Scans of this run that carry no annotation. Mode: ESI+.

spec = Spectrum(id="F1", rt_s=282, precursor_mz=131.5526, ms2=[(60.987, 30), (69.071, 27), (78.998, 54), (80.993, 51), (86.097, 423), (97.008, 128), (99.004, 504), (104.009, 37), (122.019, 1000)])

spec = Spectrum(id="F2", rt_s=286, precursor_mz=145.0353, ms2=[(60.987, 47), (62.930, 26), (78.998, 74), (84.960, 25), (97.008, 101), (104.009, 35), (121.966, 44), (122.019, 1000), (145.035, 125)])

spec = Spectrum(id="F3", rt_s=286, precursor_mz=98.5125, ms2=[(56.965, 1000)])

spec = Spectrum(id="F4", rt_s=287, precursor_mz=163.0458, ms2=[(80.946, 81), (84.960, 45), (98.956, 25), (105.034, 45), (116.966, 140), (122.019, 67), (138.034, 87), (139.982, 277), (140.030, 1000), (163.046, 564)])

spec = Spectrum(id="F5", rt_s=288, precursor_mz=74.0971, ms2=[(56.050, 275), (57.034, 129), (57.071, 44), (72.437, 13), (74.097, 1000)])

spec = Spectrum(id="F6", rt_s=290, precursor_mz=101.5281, ms2=[(56.965, 1000), (70.013, 163), (79.018, 516), (88.024, 157)])

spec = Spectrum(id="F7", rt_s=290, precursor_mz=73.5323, ms2=[(50.773, 98), (52.478, 76), (52.730, 83), (56.050, 1000), (57.034, 329), (59.043, 71), (67.129, 74), (70.772, 421)])

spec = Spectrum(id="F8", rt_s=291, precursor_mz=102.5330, ms2=[(56.965, 1000), (70.013, 85), (79.018, 451), (88.024, 220)])

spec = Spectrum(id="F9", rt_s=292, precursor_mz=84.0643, ms2=[(56.050, 1000), (67.055, 27)])

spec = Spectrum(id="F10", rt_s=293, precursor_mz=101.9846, ms2=[(56.966, 1000), (70.013, 141), (79.018, 460), (88.024, 211)])

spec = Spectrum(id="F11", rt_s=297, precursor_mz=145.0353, ms2=[(60.987, 48), (62.930, 23), (78.997, 68), (84.960, 27), (97.008, 104), (104.009, 41), (121.966, 47), (122.019, 1000), (145.035, 122)])

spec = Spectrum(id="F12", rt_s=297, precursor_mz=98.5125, ms2=[(56.965, 1000), (70.066, 22)])

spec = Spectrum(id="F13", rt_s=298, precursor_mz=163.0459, ms2=[(80.946, 57), (84.960, 40), (105.034, 28), (116.966, 122), (122.019, 85), (138.034, 69), (139.982, 218), (140.030, 1000), (163.046, 606)])

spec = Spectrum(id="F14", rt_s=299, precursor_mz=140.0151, ms2=[(56.966, 262), (57.935, 34), (74.097, 1000), (114.089, 74), (116.972, 120)])

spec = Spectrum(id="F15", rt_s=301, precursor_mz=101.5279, ms2=[(56.965, 1000), (70.013, 177), (79.018, 515), (88.024, 164)])

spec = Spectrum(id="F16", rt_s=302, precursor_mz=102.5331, ms2=[(56.966, 1000), (70.013, 85), (79.018, 399), (88.024, 216)])

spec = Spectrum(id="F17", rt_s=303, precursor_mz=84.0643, ms2=[(56.050, 1000)])

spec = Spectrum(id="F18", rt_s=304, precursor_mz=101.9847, ms2=[(56.966, 1000), (70.013, 144), (79.018, 508), (88.024, 277)])

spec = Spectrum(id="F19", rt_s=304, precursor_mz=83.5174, ms2=[(56.050, 1000), (69.759, 460), (72.268, 468)])

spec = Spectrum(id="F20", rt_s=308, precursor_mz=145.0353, ms2=[(60.987, 43), (62.930, 23), (78.998, 69), (84.960, 24), (97.008, 109), (104.009, 37), (121.966, 52), (122.019, 1000), (145.035, 128)])

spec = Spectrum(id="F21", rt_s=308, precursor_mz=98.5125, ms2=[(56.966, 1000)])

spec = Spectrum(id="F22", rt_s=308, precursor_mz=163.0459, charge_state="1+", ms2=[(80.945, 67), (84.960, 41), (105.034, 36), (116.966, 133), (122.019, 76), (138.034, 67), (139.982, 204), (140.030, 1000), (163.046, 608)])

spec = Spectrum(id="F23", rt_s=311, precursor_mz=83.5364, ms2=[(56.050, 1000), (66.168, 503)])

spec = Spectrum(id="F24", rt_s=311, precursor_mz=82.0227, ms2=[(53.417, 25), (56.966, 1000), (67.510, 156), (71.806, 38), (71.810, 39)])

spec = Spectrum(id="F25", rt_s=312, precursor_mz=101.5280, ms2=[(56.965, 1000), (59.061, 22), (70.013, 169), (79.018, 516), (88.024, 161)])

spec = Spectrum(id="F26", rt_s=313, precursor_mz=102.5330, ms2=[(56.966, 1000), (70.013, 115), (79.018, 438), (88.024, 224)])

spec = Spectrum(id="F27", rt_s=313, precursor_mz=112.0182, ms2=[(54.025, 57), (56.966, 447), (64.062, 54), (68.008, 219), (77.013, 1000), (86.019, 283), (89.002, 810), (97.010, 61), (97.074, 68), (98.008, 439)])

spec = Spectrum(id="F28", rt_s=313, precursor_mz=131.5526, ms2=[(60.987, 31), (69.071, 41), (78.998, 48), (80.993, 46), (86.097, 501), (97.008, 141), (99.004, 522), (104.009, 39), (122.019, 1000)])

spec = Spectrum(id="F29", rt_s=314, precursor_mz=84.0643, ms2=[(56.050, 1000), (64.984, 29), (66.923, 31), (67.055, 41), (69.058, 32)])

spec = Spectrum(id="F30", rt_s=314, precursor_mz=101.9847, ms2=[(56.966, 1000), (70.013, 151), (79.018, 583), (88.024, 258)])

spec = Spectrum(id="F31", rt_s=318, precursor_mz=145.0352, ms2=[(60.987, 48), (62.930, 25), (78.998, 64), (84.960, 22), (97.008, 111), (104.009, 40), (121.966, 61), (122.019, 1000), (145.035, 149)])

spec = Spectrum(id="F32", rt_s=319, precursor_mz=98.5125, ms2=[(56.966, 1000), (70.066, 22)])

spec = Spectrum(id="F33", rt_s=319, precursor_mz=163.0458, ms2=[(80.946, 46), (84.960, 58), (98.956, 31), (105.034, 44), (116.966, 96), (122.019, 62), (138.034, 68), (139.982, 185), (140.030, 1000), (163.046, 594)])

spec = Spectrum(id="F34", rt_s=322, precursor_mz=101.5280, ms2=[(56.965, 1000), (59.061, 27), (70.013, 158), (79.018, 504), (88.024, 173)])

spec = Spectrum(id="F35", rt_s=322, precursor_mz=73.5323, ms2=[(50.886, 73), (52.776, 82), (56.050, 1000), (57.034, 375), (70.429, 483)])

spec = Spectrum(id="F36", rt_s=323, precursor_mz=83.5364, ms2=[(53.737, 380), (56.050, 1000), (65.257, 381)])

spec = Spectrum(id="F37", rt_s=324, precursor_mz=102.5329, ms2=[(56.965, 1000), (70.013, 121), (79.018, 364), (88.024, 220)])

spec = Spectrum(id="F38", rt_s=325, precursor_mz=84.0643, ms2=[(56.050, 1000), (67.055, 33), (70.926, 28)])

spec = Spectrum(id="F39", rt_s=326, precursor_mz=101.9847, ms2=[(56.965, 1000), (70.013, 134), (79.018, 500), (88.024, 238)])

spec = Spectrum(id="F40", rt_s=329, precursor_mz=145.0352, ms2=[(60.987, 38), (62.930, 39), (78.998, 63), (97.008, 109), (104.009, 39), (121.966, 81), (122.019, 1000), (140.030, 23), (145.035, 153)])

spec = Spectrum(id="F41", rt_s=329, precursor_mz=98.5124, ms2=[(56.966, 1000)])

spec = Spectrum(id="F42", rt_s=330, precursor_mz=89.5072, ms2=[(61.029, 74), (70.066, 62), (72.045, 132), (72.081, 1000)])

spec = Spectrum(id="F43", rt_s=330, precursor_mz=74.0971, ms2=[(56.050, 194), (57.034, 97), (57.070, 17), (61.094, 9), (71.582, 18), (74.097, 1000)])

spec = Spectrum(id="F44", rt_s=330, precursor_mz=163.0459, ms2=[(80.945, 60), (84.960, 68), (105.034, 47), (116.966, 79), (122.019, 68), (138.034, 67), (139.982, 213), (140.030, 1000), (163.046, 563)])

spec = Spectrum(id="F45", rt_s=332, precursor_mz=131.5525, ms2=[(60.987, 28), (69.070, 33), (78.998, 54), (80.993, 45), (86.097, 600), (97.008, 114), (99.004, 494), (104.009, 33), (122.019, 1000)])

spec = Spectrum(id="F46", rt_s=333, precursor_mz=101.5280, ms2=[(56.965, 1000), (59.061, 26), (70.013, 165), (79.018, 490), (88.024, 149)])

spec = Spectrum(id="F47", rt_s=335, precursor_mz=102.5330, ms2=[(56.966, 1000), (70.013, 131), (79.018, 410), (88.024, 206)])

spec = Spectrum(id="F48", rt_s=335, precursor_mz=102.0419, ms2=[(56.965, 1000), (70.013, 122), (79.018, 486), (88.024, 212)])

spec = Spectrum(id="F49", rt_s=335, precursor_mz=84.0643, ms2=[(56.050, 1000), (69.058, 34)])

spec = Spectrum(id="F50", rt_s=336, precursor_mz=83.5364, ms2=[(53.296, 238), (55.378, 245), (56.050, 1000), (56.609, 280), (59.789, 253), (68.255, 219), (69.781, 257), (73.192, 256)])

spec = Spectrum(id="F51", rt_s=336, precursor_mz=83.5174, ms2=[(55.055, 66), (56.050, 1000), (81.871, 56)])

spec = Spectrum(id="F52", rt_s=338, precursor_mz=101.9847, ms2=[(56.966, 1000), (70.013, 148), (79.018, 526), (88.024, 238)])

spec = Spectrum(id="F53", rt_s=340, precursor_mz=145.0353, ms2=[(60.987, 40), (62.930, 47), (78.998, 60), (84.960, 23), (97.008, 119), (104.009, 34), (121.966, 99), (122.019, 1000), (140.030, 26), (145.035, 177)])

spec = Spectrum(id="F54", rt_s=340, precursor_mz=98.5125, ms2=[(56.965, 1000), (57.045, 26), (70.066, 26), (70.998, 25)])

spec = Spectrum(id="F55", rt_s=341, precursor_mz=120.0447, ms2=[(61.035, 57), (102.092, 1000), (120.045, 106)])

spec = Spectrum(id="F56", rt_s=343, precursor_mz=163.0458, ms2=[(80.946, 54), (84.960, 42), (105.034, 63), (116.966, 83), (122.019, 57), (138.034, 56), (139.982, 154), (140.030, 1000), (163.046, 656)])

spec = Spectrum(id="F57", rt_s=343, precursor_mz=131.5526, ms2=[(60.987, 34), (69.070, 41), (78.997, 53), (80.993, 39), (86.097, 609), (97.008, 121), (99.004, 488), (104.009, 30), (122.019, 1000)])

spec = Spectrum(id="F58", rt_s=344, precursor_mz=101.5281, ms2=[(56.965, 1000), (59.061, 32), (70.013, 156), (79.018, 473), (88.024, 152)])

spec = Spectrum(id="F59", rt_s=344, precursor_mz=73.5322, ms2=[(51.682, 70), (55.530, 76), (56.050, 1000), (57.034, 195), (68.242, 73)])

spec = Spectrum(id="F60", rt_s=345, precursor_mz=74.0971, ms2=[(56.050, 197), (57.034, 89), (57.071, 13), (74.097, 1000)])

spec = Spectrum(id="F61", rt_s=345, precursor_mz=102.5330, ms2=[(56.965, 1000), (70.013, 118), (79.018, 436), (88.024, 173)])

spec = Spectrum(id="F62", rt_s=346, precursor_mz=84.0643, ms2=[(56.050, 1000), (72.027, 34)])

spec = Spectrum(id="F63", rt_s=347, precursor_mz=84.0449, ms2=[(56.050, 206), (84.045, 1000)])

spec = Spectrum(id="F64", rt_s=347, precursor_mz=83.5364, ms2=[(55.055, 115), (56.050, 1000), (69.058, 54), (75.939, 45)])

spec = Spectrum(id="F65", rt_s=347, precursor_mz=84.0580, ms2=[(56.050, 928), (67.055, 35), (84.056, 1000)])

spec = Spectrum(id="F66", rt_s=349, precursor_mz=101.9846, ms2=[(56.965, 1000), (70.013, 145), (79.018, 499), (88.024, 218)])

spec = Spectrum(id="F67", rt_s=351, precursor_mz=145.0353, ms2=[(60.987, 38), (62.930, 56), (78.998, 71), (97.008, 129), (104.009, 31), (121.966, 123), (122.019, 1000), (140.030, 26), (145.035, 194)])

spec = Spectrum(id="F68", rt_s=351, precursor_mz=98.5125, ms2=[(56.965, 1000), (70.066, 31)])

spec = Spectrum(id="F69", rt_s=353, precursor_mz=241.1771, ms2=[(57.071, 26), (72.072, 33), (81.070, 29), (84.960, 112), (176.980, 122), (194.944, 30), (199.997, 650), (218.007, 442), (223.012, 141), (241.177, 1000)])

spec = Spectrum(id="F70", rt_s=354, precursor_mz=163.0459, ms2=[(76.928, 21), (80.946, 57), (84.960, 85), (105.034, 72), (116.966, 91), (122.019, 79), (138.034, 70), (139.982, 171), (140.030, 1000), (163.046, 616)])

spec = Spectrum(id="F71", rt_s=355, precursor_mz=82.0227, ms2=[(51.625, 63), (56.966, 1000), (60.413, 58), (63.459, 54), (67.511, 106), (71.806, 60), (79.018, 68)])

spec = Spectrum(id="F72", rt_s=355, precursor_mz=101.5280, ms2=[(56.965, 1000), (59.061, 36), (70.013, 153), (79.018, 473), (88.024, 160)])

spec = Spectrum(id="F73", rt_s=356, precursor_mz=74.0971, ms2=[(56.050, 186), (57.034, 83), (57.046, 11), (57.071, 35), (71.464, 13), (74.097, 1000)])

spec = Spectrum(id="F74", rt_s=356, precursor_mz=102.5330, ms2=[(56.966, 1000), (70.013, 117), (79.018, 411), (88.024, 236)])

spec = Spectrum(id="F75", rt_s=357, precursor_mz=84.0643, ms2=[(56.050, 1000)])

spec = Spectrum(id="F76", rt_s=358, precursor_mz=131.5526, ms2=[(69.071, 44), (78.998, 60), (80.993, 37), (86.097, 790), (97.008, 117), (99.004, 468), (104.009, 39), (122.019, 1000)])

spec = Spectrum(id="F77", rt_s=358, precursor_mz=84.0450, ms2=[(52.083, 7), (56.050, 253), (84.045, 1000)])

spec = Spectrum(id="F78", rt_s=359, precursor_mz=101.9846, ms2=[(56.965, 1000), (70.013, 124), (79.018, 459), (88.024, 252)])

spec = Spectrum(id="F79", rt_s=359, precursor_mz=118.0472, ms2=[(55.055, 124), (58.066, 665), (59.074, 697), (72.081, 1000)])

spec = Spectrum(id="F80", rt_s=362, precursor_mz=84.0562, ms2=[(56.050, 793), (57.070, 33), (84.056, 1000)])

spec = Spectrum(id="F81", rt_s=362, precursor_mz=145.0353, ms2=[(60.987, 35), (62.930, 70), (78.998, 62), (97.008, 140), (104.009, 36), (120.023, 27), (121.966, 168), (122.019, 1000), (140.030, 25), (145.035, 210)])

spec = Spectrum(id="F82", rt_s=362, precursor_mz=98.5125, ms2=[(56.966, 1000)])

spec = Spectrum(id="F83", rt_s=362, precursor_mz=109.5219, ms2=[(69.045, 21), (72.938, 39), (77.999, 111), (86.007, 30), (87.004, 1000), (90.948, 22), (96.010, 104)])

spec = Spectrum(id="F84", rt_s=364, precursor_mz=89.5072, ms2=[(56.584, 28), (61.257, 32), (65.846, 35), (71.753, 42), (72.045, 128), (72.081, 1000), (78.474, 34)])

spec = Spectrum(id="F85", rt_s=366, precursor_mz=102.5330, ms2=[(56.965, 1000), (70.013, 138), (79.018, 445), (88.023, 205)])

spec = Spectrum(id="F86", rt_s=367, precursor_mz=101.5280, ms2=[(56.965, 1000), (59.061, 43), (70.013, 168), (79.018, 508), (88.024, 170)])

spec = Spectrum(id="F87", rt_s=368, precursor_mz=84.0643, ms2=[(56.050, 1000)])

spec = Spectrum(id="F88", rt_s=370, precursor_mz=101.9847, ms2=[(56.966, 1000), (61.008, 24), (70.013, 130), (79.018, 442), (88.024, 207)])

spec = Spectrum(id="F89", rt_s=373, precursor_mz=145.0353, ms2=[(60.987, 32), (62.930, 85), (78.998, 68), (84.960, 29), (97.008, 121), (104.009, 36), (121.966, 201), (122.019, 1000), (140.030, 41), (145.035, 217)])

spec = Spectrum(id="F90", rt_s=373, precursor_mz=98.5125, ms2=[(56.966, 1000), (70.999, 24)])

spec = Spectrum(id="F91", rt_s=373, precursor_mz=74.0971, ms2=[(56.050, 162), (57.034, 76), (57.071, 9), (74.097, 1000)])

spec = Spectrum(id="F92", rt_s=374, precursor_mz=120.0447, ms2=[(56.050, 52), (74.060, 68), (102.092, 1000), (120.045, 176)])

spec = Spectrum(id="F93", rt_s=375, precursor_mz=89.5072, ms2=[(61.029, 77), (72.045, 78), (72.081, 1000)])

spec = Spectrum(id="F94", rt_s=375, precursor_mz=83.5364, ms2=[(56.050, 1000), (56.348, 777), (57.288, 659), (60.903, 650), (75.621, 625)])

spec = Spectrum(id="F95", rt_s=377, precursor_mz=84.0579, ms2=[(56.050, 668), (77.963, 28), (84.056, 1000)])

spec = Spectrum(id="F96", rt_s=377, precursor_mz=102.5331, ms2=[(56.965, 1000), (70.013, 91), (79.018, 343), (88.024, 164)])

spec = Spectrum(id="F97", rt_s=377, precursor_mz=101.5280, ms2=[(56.965, 1000), (59.061, 48), (70.013, 152), (79.018, 478), (88.024, 168)])

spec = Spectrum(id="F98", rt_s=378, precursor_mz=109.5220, ms2=[(69.045, 31), (72.938, 49), (77.999, 104), (86.007, 36), (87.004, 1000), (90.948, 28), (96.010, 129)])

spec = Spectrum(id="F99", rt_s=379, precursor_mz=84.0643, ms2=[(56.050, 1000)])

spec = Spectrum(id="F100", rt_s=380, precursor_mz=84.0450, ms2=[(56.050, 209), (60.958, 8), (84.045, 1000)])

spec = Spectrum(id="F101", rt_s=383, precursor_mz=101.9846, ms2=[(56.966, 1000), (70.013, 142), (79.018, 492), (88.024, 247)])

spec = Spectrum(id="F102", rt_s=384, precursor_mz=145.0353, ms2=[(60.987, 41), (62.930, 113), (78.998, 59), (97.008, 126), (103.956, 32), (104.009, 31), (121.966, 241), (122.019, 1000), (140.030, 31), (145.035, 219)])

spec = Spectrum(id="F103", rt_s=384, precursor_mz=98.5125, ms2=[(56.966, 1000), (57.045, 41), (70.066, 52), (70.996, 22)])

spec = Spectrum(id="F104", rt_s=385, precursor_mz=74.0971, ms2=[(56.050, 156), (57.034, 103), (57.071, 32), (71.775, 14), (74.097, 1000)])

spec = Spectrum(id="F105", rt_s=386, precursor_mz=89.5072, ms2=[(51.942, 32), (61.029, 62), (72.045, 159), (72.081, 1000)])

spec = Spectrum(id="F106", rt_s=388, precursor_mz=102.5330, ms2=[(56.965, 1000), (70.013, 117), (79.018, 402), (88.024, 128)])

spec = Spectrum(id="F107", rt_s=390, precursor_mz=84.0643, ms2=[(56.050, 1000), (57.071, 39), (82.088, 33)])

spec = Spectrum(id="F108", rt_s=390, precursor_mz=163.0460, ms2=[(56.966, 37), (84.960, 91), (105.034, 143), (116.966, 39), (122.019, 68), (123.079, 31), (138.034, 46), (139.982, 179), (140.030, 1000), (163.046, 569)])

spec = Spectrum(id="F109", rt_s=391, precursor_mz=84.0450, ms2=[(56.050, 210), (64.990, 7), (65.920, 8), (84.045, 1000)])

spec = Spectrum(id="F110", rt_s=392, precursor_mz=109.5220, ms2=[(69.045, 33), (72.938, 39), (77.999, 124), (86.007, 44), (87.004, 1000), (90.948, 30), (96.010, 100), (98.014, 30)])

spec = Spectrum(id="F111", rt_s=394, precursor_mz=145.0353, ms2=[(60.987, 40), (62.930, 142), (78.997, 51), (84.960, 30), (97.008, 125), (103.956, 40), (104.009, 39), (121.966, 309), (122.019, 1000), (145.035, 226)])

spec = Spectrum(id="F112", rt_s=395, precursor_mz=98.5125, ms2=[(56.965, 1000), (57.045, 28), (70.066, 49), (70.999, 25)])

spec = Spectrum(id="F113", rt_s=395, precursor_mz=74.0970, ms2=[(50.953, 9), (56.050, 188), (57.034, 54), (57.071, 19), (71.795, 14), (74.097, 1000)])

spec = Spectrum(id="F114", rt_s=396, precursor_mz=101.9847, ms2=[(56.965, 1000), (70.013, 148), (79.018, 511), (88.024, 203)])

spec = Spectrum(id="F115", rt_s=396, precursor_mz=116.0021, ms2=[(56.965, 42), (58.066, 20), (60.045, 34), (70.066, 1000), (74.024, 35), (74.938, 25), (88.076, 44), (92.999, 30)])

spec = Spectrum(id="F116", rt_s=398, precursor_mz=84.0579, ms2=[(56.050, 776), (65.946, 25), (84.056, 1000)])

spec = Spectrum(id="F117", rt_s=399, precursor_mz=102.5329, ms2=[(56.965, 1000), (70.013, 116), (79.018, 382), (88.023, 191)])

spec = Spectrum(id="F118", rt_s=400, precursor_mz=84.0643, ms2=[(56.050, 1000), (63.944, 33)])

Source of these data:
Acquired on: Q Exactive Plus
This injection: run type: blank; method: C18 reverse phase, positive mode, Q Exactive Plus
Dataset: Universtiy of Oklahoma USA soils 2019
Keywords: soil, citizen science
